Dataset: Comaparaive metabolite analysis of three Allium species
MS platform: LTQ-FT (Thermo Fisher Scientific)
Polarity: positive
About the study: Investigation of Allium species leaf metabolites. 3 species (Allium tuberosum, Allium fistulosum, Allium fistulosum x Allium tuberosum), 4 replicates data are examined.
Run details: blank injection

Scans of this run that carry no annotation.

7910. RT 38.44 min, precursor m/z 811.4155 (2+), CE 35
666.0948; 11
679.7958; 28
680.4981; 34
723.0053; 9
736.5695; 100
737.5024; 18
788.0729; 16
1065.4932; 7
1164.5361; 15
1165.6039; 10

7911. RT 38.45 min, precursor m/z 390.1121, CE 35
164.0348; 20
164.9874; 21
308.1033; 100
321.9602; 33
344.1554; 34
362.1145; 27
371.2692; 42
372.3192; 45
375.1131; 34
380.7482; 23

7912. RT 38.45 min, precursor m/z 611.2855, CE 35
195.1176; 14
366.3153; 11
397.2327; 50
398.2891; 100
399.3372; 22
437.1750; 11
448.2004; 50
449.2555; 99
450.3757; 24
578.3174; 31

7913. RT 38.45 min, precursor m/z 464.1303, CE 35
193.0635; 32
195.0890; 92
208.1118; 28
209.1891; 94
210.1507; 23
211.1442; 20
371.9704; 20
423.0719; 32
445.2971; 73
446.3617; 100

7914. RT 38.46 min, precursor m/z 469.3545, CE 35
422.9982; 8
424.9258; 100
426.0365; 46
427.9558; 23
433.0378; 8
451.1679; 33
452.2264; 12
452.9460; 88
453.9052; 50
454.9577; 8

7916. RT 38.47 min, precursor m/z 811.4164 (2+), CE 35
666.5279; 8
680.0966; 45
681.0082; 10
722.6043; 10
736.6017; 100
737.4579; 18
788.0588; 20
793.2263; 7
1164.5394; 16
1165.6035; 8

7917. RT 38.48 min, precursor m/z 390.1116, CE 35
164.1352; 23
165.0478; 14
266.1113; 27
307.8076; 100
321.9460; 13
332.2708; 17
349.1819; 53
372.3156; 42
374.2931; 13
375.1815; 13

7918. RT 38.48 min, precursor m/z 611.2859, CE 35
195.0735; 14
397.2596; 42
398.2606; 100
399.3564; 14
437.2123; 15
448.1985; 39
449.2396; 84
450.2409; 19
578.2823; 28
579.3423; 10

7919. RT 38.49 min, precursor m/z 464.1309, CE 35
193.1257; 66
194.1251; 33
195.1087; 84
196.1098; 29
209.1233; 100
372.0808; 31
422.7790; 37
428.2339; 32
446.1695; 81
456.9890; 32

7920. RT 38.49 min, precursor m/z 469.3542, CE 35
355.0278; 23
423.4520; 9
424.9340; 100
425.9383; 38
427.5038; 13
428.1436; 26
451.1403; 22
452.8264; 77
453.9041; 37
454.8596; 11

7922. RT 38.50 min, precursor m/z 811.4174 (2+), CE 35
666.6135; 9
679.7698; 29
680.5009; 30
723.1326; 10
736.5743; 100
737.4963; 19
787.7899; 9
788.5561; 13
1164.5591; 15
1165.5330; 10

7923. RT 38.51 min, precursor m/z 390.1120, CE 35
165.1024; 14
265.0184; 17
266.1133; 19
308.0174; 100
321.9900; 22
351.2807; 26
363.0295; 15
371.2809; 17
372.2986; 47
376.0140; 20

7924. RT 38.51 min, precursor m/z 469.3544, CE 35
355.2501; 22
424.8559; 100
425.9066; 55
428.0556; 39
436.9876; 9
451.1327; 29
453.0166; 99
453.8750; 61
454.9536; 23
459.9532; 8

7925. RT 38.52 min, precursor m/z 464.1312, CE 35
193.1436; 39
194.2160; 15
195.1274; 70
207.0803; 21
208.0404; 21
209.0799; 51
210.2332; 16
418.0656; 31
422.9516; 18
446.0203; 100

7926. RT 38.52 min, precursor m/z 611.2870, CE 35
195.0832; 11
369.2997; 10
397.3000; 45
398.2743; 98
399.2401; 14
437.1434; 15
448.2603; 44
449.2607; 100
450.3168; 16
578.1948; 32

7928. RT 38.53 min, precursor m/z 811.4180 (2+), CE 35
680.0883; 49
681.0667; 9
736.5752; 100
737.5170; 17
787.8349; 11
788.5842; 10
793.1313; 7
1065.4916; 7
1164.5405; 17
1165.5646; 9

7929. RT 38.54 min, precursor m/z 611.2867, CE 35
195.0962; 16
366.2299; 12
397.2271; 46
398.2379; 99
399.3099; 17
437.1220; 14
448.2134; 44
449.1938; 100
450.2728; 19
578.3033; 34

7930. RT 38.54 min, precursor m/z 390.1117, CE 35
163.9597; 15
164.9419; 24
251.2442; 14
308.0120; 100
321.9009; 46
334.0329; 17
348.3951; 17
371.2710; 22
372.3326; 49
375.0057; 29

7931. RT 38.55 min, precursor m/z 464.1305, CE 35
193.1026; 27
195.1537; 100
208.0257; 41
209.0730; 95
210.8887; 23
417.9784; 29
422.8698; 32
440.7893; 33
445.2436; 22
446.0978; 47

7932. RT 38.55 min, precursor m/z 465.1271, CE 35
407.8567; 27
419.1373; 33
420.9168; 32
423.8064; 100
440.0286; 33
446.4731; 76
447.2149; 99
449.3595; 34
456.8687; 25
458.2071; 28

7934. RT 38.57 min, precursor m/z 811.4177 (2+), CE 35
665.8500; 11
666.5415; 12
680.1016; 76
722.6563; 22
736.3099; 88
737.0768; 100
788.1526; 26
1065.4877; 12
1164.5164; 24
1165.4832; 16

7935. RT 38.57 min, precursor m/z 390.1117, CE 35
298.1860; 19
308.0612; 100
319.6832; 20
321.9644; 43
343.2756; 27
344.1134; 22
348.8061; 40
362.2619; 18
372.3174; 80
374.8975; 26

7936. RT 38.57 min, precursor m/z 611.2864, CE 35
195.0498; 17
397.2759; 40
398.2747; 100
399.3444; 16
437.2249; 12
448.1907; 46
449.1812; 100
450.3018; 22
578.2313; 34
579.3137; 12

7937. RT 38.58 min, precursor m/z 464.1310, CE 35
193.0589; 36
194.1064; 24
195.0988; 100
209.1292; 60
422.9865; 21
428.2186; 19
445.0705; 17
445.7256; 37
446.3487; 50
447.3086; 16

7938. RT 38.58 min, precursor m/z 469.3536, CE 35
355.1051; 16
423.2774; 8
424.9699; 88
426.0783; 53
427.4984; 9
428.1877; 28
450.9250; 26
451.6653; 18
452.9963; 100
453.8815; 67

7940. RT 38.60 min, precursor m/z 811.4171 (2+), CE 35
666.0356; 19
680.0869; 87
681.0638; 16
722.6682; 23
736.3435; 92
737.0118; 100
787.9505; 23
788.7615; 19
1164.5349; 27
1165.5447; 17

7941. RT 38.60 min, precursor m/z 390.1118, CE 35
298.1872; 20
307.9633; 100
321.9500; 20
326.1763; 24
333.2672; 17
344.1474; 19
346.1970; 15
366.9528; 12
372.2104; 91
375.1137; 34

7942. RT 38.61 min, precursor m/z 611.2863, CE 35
195.0886; 15
397.2419; 40
398.2314; 95
399.2227; 17
436.3939; 11
448.2408; 41
449.1965; 100
450.1752; 20
578.2681; 33
579.3743; 10

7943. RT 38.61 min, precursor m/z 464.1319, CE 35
193.2097; 32
195.0336; 100
207.1395; 22
209.2322; 62
210.1336; 20
211.0776; 25
422.9538; 29
445.5228; 49
446.4465; 47
454.4928; 26

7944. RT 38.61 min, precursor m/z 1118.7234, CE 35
575.1527; 37
781.4733; 71
809.0002; 32
887.9020; 55
982.9838; 10
1027.7125; 35
1030.7871; 55
1038.8462; 100

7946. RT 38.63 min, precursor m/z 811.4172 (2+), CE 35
666.0912; 21
680.1201; 93
722.6634; 21
736.2782; 100
737.0250; 92
788.0954; 26
1065.4677; 12
1164.5193; 26
1165.5701; 18
1221.5437; 14

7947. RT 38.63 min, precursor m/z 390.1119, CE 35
164.1263; 15
165.0991; 18
264.0756; 13
308.0443; 100
343.9247; 36
349.0571; 19
371.3029; 26
372.1438; 79
374.8084; 33
380.7480; 32

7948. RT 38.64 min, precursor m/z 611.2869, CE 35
195.0455; 12
366.1757; 11
397.2106; 45
398.2051; 100
399.2191; 16
437.1816; 15
448.1860; 44
449.1950; 96
450.2853; 17
578.2105; 37

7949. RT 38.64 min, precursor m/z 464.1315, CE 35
193.0018; 25
194.0965; 31
195.0727; 100
207.1008; 23
208.1511; 44
209.1046; 62
371.8825; 26
418.0108; 23
445.7357; 64
446.4836; 32

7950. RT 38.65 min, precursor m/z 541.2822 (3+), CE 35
482.0522; 2
491.4380; 11
497.9813; 3
509.7885; 10
525.7807; 6
680.1196; 5
736.5668; 100
737.4175; 9

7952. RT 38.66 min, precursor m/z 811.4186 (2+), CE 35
679.8493; 29
680.5551; 21
722.6293; 10
736.6158; 100
737.5468; 18
788.0485; 16
793.2352; 8
1065.5518; 8
1164.5519; 14
1165.5420; 10

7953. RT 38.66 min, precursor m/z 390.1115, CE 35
165.2097; 16
298.0134; 13
307.9347; 100
319.2828; 12
322.1229; 17
344.3795; 10
371.2904; 32
372.2822; 58
374.8646; 27
380.4602; 14

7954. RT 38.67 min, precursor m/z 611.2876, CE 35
195.0027; 12
366.2742; 10
397.3755; 47
398.2855; 88
399.2623; 21
448.1527; 40
449.1663; 100
450.2941; 24
578.3357; 29
579.3495; 11

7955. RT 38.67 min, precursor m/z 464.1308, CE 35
192.9149; 41
194.0399; 37
195.1179; 100
196.0755; 20
208.1775; 29
209.1387; 90
210.0834; 45
445.3351; 67
446.0933; 62
449.0554; 23

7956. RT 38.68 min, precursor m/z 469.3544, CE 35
355.1302; 11
368.3981; 6
423.3073; 9
424.9772; 100
426.0113; 47
427.9673; 32
451.2012; 45
452.8535; 79
453.8527; 79
455.0067; 7

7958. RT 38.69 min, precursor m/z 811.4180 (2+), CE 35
666.0734; 14
680.0513; 53
681.0881; 12
723.0987; 9
736.5816; 100
737.5178; 19
787.8090; 11
788.5791; 10
1164.4821; 15
1165.4856; 10

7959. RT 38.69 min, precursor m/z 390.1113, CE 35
165.1296; 19
307.9692; 100
321.9316; 27
344.0807; 35
352.9501; 26
362.3855; 16
371.3330; 61
372.2716; 67
374.7360; 30
380.9785; 36

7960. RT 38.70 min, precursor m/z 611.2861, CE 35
195.1306; 12
366.2184; 13
397.2401; 44
398.2354; 96
399.2895; 18
437.1656; 12
448.2797; 49
449.2208; 100
450.1742; 21
578.2690; 35

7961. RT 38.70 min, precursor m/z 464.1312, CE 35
193.0437; 26
194.1625; 27
195.0138; 87
208.0231; 24
209.1163; 84
372.0984; 21
422.9850; 35
428.1760; 26
441.2444; 30
445.9895; 100

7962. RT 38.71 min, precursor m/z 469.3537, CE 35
355.0385; 19
423.1716; 10
425.0653; 100
425.9730; 54
427.1822; 8
428.1001; 16
445.6634; 8
451.2486; 23
452.9339; 72
453.8719; 47

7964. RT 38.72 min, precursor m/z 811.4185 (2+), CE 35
666.0997; 10
679.8342; 25
680.5061; 29
722.3859; 7
723.0912; 9
736.5861; 100
737.6116; 14
788.1439; 16
1164.5006; 16
1165.5375; 10

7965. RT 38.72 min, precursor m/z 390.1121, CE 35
164.1620; 41
265.9587; 22
307.9032; 100
333.9898; 22
346.2207; 18
371.1988; 49
372.2869; 69
374.9426; 35
376.0732; 17
381.0018; 21

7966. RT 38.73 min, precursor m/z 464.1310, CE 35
193.0138; 38
194.0685; 46
195.0654; 100
208.1795; 25
209.1929; 71
211.0308; 22
422.9894; 34
445.4455; 41
446.2194; 64
448.7243; 27

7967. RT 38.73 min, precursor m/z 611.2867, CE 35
195.1776; 13
366.2664; 11
397.2497; 43
398.2544; 94
399.3591; 17
437.1769; 11
448.2129; 41
449.2005; 100
450.2632; 18
578.2414; 33

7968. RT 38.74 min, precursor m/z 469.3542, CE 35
355.0369; 24
357.0618; 9
423.0472; 11
424.9438; 100
426.0335; 59
427.9905; 25
451.1512; 27
452.8591; 76
453.8610; 75
455.0244; 11

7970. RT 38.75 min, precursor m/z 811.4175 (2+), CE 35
666.4469; 10
679.8796; 38
680.5430; 58
722.6486; 22
736.3541; 100
737.0532; 97
788.1517; 30
793.6482; 11
1164.5399; 30
1165.5498; 18

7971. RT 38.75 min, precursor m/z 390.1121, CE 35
251.1072; 15
298.1962; 18
307.9789; 100
321.9996; 23
328.9140; 15
348.8164; 23
353.1981; 22
362.0872; 45
371.7023; 50
372.3709; 44

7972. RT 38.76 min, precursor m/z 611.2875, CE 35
195.0828; 14
397.2380; 45
398.2372; 95
399.3018; 23
437.2153; 13
448.1984; 45
449.2233; 100
450.2933; 25
578.3181; 30
579.2633; 10

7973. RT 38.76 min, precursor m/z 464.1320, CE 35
193.1010; 31
194.0916; 52
195.0266; 100
208.2155; 19
209.0683; 58
210.0605; 17
408.4069; 19
422.9586; 20
444.9608; 18
446.1445; 48

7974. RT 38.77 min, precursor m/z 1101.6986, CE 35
485.3856; 24
486.2692; 21
647.3013; 24
648.3071; 31
665.2269; 81
666.2791; 100
893.4589; 9
1044.4075; 34
1084.2069; 19
1084.8354; 35

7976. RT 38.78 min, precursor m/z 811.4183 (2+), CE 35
679.7684; 28
680.5663; 28
722.5591; 12
736.5601; 100
737.5208; 20
787.8538; 8
788.5269; 10
1065.4993; 9
1164.5620; 16
1165.5876; 10

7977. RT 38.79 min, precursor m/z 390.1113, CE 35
297.2359; 17
298.0975; 51
308.0981; 100
321.7740; 33
344.2292; 20
346.0289; 21
348.1316; 19
349.1586; 21
371.3646; 31
372.4044; 78

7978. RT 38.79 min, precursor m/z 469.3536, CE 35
355.0878; 29
423.2018; 18
424.8936; 93
425.8507; 50
428.0101; 51
451.1840; 23
452.3435; 25
452.9470; 100
453.9063; 81
454.9001; 21

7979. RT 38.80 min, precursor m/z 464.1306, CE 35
194.1516; 35
195.0061; 100
208.2209; 37
209.0294; 73
226.9608; 35
422.9134; 45
433.0079; 27
445.3338; 60
446.0959; 59
457.0688; 40

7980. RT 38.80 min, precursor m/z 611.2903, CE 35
195.0623; 17
369.2010; 11
397.2236; 42
398.2502; 100
399.2026; 23
437.1737; 14
448.2073; 44
449.1968; 95
450.2291; 21
578.2457; 32

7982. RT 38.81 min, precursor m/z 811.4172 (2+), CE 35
665.8151; 10
680.0444; 50
680.9895; 11
722.6579; 13
736.5587; 100
737.5977; 17
788.1563; 18
793.1661; 8
1164.5741; 16
1165.5522; 9

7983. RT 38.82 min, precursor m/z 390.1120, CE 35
165.0886; 24
266.1035; 21
308.0046; 100
321.7669; 28
334.7178; 20
344.1625; 34
349.0527; 20
354.3466; 28
372.3795; 55
374.9881; 24

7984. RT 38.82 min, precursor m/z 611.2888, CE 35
195.0987; 16
366.2543; 12
397.2465; 44
398.2725; 95
399.2598; 15
437.2725; 13
448.2285; 46
449.2312; 100
450.2177; 19
578.2673; 32

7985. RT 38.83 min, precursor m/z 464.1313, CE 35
193.0623; 22
193.9557; 23
195.0331; 100
207.9602; 27
209.1063; 64
417.9571; 15
422.9404; 28
441.0563; 13
445.4693; 48
446.3328; 49

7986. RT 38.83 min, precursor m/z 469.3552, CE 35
355.2360; 17
423.1552; 9
424.9691; 100
425.9858; 46
428.1580; 34
437.0688; 6
441.2356; 7
451.1161; 31
452.8746; 71
454.0269; 61

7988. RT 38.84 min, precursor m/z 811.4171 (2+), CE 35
666.0616; 11
680.1015; 43
722.7026; 12
736.5621; 100
737.5179; 20
788.0399; 15
793.1185; 8
1065.4868; 8
1164.5676; 14
1165.5128; 8

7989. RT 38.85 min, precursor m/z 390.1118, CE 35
137.1249; 12
286.1161; 13
298.1002; 11
307.9855; 100
322.1273; 12
334.8959; 16
346.1223; 21
349.0275; 47
372.4542; 67
375.0114; 24

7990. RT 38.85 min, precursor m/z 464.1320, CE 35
193.0283; 27
194.0610; 32
195.0748; 100
207.0432; 18
209.1669; 94
226.0889; 18
423.0614; 32
445.3450; 46
446.3905; 92
447.9726; 23

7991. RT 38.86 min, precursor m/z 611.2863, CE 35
195.0814; 13
366.1976; 11
397.2114; 43
398.2528; 93
399.2990; 18
437.1713; 13
448.1896; 36
449.2015; 100
450.2210; 19
578.2923; 30

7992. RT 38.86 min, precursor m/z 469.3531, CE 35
355.1199; 19
424.8912; 85
426.0603; 49
428.1070; 28
448.9219; 11
450.8412; 11
451.4936; 24
452.9500; 100
453.9186; 75
454.9947; 11

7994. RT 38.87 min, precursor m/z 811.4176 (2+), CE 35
666.0968; 13
680.1014; 48
680.8998; 8
722.5954; 12
736.5910; 100
737.4899; 22
787.8478; 10
788.5723; 10
1164.5314; 17
1165.5031; 8

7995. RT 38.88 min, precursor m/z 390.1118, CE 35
163.9171; 29
165.1450; 19
298.2367; 17
307.9312; 100
321.7825; 18
335.0916; 18
345.9759; 23
362.8922; 23
371.2824; 36
372.2090; 50

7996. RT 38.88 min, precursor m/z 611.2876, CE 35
195.1126; 12
366.2274; 10
397.2377; 44
398.2438; 92
399.2256; 18
437.2017; 13
448.2073; 40
449.1728; 100
450.2032; 18
578.1973; 33

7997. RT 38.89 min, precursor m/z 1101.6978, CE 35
485.3332; 16
486.2550; 18
607.2183; 14
608.3009; 8
647.3672; 19
648.3331; 18
665.2621; 72
666.2667; 100
1044.5409; 33
1084.5487; 36

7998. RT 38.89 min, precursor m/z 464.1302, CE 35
193.1773; 27
194.1499; 38
195.0241; 73
207.9894; 24
208.9767; 100
209.8495; 24
211.0121; 18
417.9152; 21
422.9943; 38
446.2809; 64

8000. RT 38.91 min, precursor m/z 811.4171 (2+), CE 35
666.0642; 11
679.8553; 29
680.6234; 30
722.6367; 16
736.5811; 100
737.4958; 21
788.1260; 19
1164.5386; 17
1165.6105; 10
1221.5665; 9

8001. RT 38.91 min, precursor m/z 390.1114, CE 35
307.9003; 100
321.9859; 23
343.1635; 15
344.2554; 22
358.2842; 16
360.3226; 20
362.4272; 14
372.3883; 55
375.9792; 36
381.1398; 17

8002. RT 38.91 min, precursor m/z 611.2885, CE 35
195.1124; 16
366.2938; 12
397.3295; 52
398.3041; 97
399.2414; 15
437.2654; 14
448.2702; 50
449.2419; 100
450.3096; 20
578.2574; 34

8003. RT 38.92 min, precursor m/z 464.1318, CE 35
193.0968; 34
194.0222; 42
195.1289; 100
208.1620; 26
209.0920; 67
418.2513; 27
422.8384; 46
445.3598; 48
446.1606; 57
461.7770; 24

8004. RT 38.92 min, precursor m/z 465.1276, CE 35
195.1364; 23
209.2207; 21
419.0567; 18
421.0500; 25
423.7903; 50
441.5425; 22
446.3009; 37
447.2164; 100
448.6524; 35
449.8337; 47

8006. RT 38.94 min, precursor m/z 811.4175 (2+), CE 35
666.0685; 17
680.0720; 78
680.9925; 16
722.6614; 24
736.3359; 86
737.0111; 100
788.0878; 28
793.7763; 11
1164.5018; 25
1165.5068; 14

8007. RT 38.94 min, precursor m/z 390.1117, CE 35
164.1355; 15
307.9944; 100
321.9525; 20
335.2165; 13
344.2282; 12
371.3906; 35
372.3262; 53
374.8554; 17
375.8925; 14
382.0926; 15

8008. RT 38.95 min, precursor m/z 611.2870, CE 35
195.0836; 14
366.2688; 14
397.2656; 46
398.2902; 99
399.3233; 17
437.1808; 12
448.2502; 45
449.2775; 100
450.2719; 17
578.2200; 36

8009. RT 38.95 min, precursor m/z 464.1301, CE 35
193.1093; 57
194.1237; 53
195.1218; 100
209.1490; 90
211.1357; 35
371.6997; 56
421.1757; 32
422.7577; 73
445.4250; 74
446.3883; 80

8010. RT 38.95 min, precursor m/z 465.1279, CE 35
195.0861; 67
196.1604; 29
208.9823; 53
372.9480; 31
419.3811; 38
423.8462; 100
429.0714; 39
447.3553; 70
448.8429; 54
449.9169; 37

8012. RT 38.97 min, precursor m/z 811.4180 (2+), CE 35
666.1288; 11
680.0923; 49
681.0545; 10
736.5750; 100
737.5119; 25
788.0505; 21
793.2587; 10
801.8138; 8
1164.5178; 18
1165.5205; 12

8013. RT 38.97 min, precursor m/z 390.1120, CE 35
165.1513; 15
297.8017; 25
308.0207; 92
309.1266; 11
321.9032; 13
329.2568; 11
343.7466; 11
349.1788; 13
372.0457; 100
374.9559; 20

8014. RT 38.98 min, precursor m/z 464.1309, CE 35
193.0526; 23
194.1695; 46
195.1052; 100
195.9855; 25
208.0676; 50
209.0782; 93
211.0529; 38
423.0502; 27
445.2822; 43
446.1529; 82

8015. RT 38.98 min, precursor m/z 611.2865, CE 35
195.0298; 13
366.2836; 14
397.3301; 50
398.3136; 93
399.3185; 15
437.2307; 13
448.2324; 45
449.2274; 100
450.2111; 24
578.3134; 34

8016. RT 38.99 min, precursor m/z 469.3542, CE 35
355.0699; 16
423.3723; 10
424.9326; 90
425.8830; 57
427.9259; 28
451.2086; 27
452.3861; 17
453.0001; 100
454.0017; 50
454.9999; 11

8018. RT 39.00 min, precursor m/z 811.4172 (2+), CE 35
666.0361; 23
679.8253; 50
680.5113; 63
722.6017; 26
736.2744; 100
736.9235; 92
737.5647; 32
788.0524; 31
1164.4792; 32
1165.5168; 23

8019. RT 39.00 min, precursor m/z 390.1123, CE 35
298.2918; 11
307.9290; 100
321.9649; 15
336.0390; 12
343.0531; 19
358.7944; 11
371.3786; 60
372.2427; 82
373.9893; 13
375.9272; 16

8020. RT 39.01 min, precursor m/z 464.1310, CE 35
192.9534; 52
194.0723; 50
195.1403; 92
208.2138; 21
209.0661; 100
211.1313; 24
417.9550; 18
432.2508; 20
445.6964; 52
446.3572; 39

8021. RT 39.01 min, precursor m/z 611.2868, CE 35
195.0977; 13
397.2285; 50
398.2737; 100
399.2631; 19
437.1686; 14
448.1725; 43
449.2036; 96
450.2394; 19
578.2270; 34
579.2064; 13

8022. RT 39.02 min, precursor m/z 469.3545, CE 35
355.2405; 25
423.2387; 10
424.9249; 85
425.9361; 49
428.1134; 27
442.0537; 8
450.7856; 9
451.4354; 12
452.9207; 100
453.9400; 58

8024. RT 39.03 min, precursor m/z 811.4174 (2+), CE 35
666.0706; 13
679.8372; 27
680.5499; 24
722.5706; 10
736.5965; 100
737.5864; 15
787.8448; 9
788.5953; 10
1164.5134; 15
1165.5846; 9

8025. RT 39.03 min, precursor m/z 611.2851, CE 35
195.0393; 14
366.2655; 12
397.3312; 48
398.3044; 99
399.3625; 17
437.1888; 13
448.2119; 48
449.2089; 100
450.2887; 19
578.2314; 36

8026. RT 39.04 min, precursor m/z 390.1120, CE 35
164.1181; 19
164.8613; 25
307.9557; 100
321.9589; 22
349.2923; 37
362.0989; 23
371.6824; 30
372.4366; 78
375.0015; 31
375.9233; 29

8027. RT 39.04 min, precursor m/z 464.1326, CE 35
192.9346; 44
195.1444; 100
209.1860; 62
418.1582; 26
422.9865; 73
427.8987; 17
436.3414; 21
445.8177; 41
446.7124; 24
449.0102; 26

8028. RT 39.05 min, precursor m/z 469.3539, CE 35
355.0868; 20
356.2200; 10
423.1064; 6
424.8804; 79
425.9188; 32
428.0193; 33
451.1600; 30
452.9337; 100
454.0075; 57
455.0110; 12
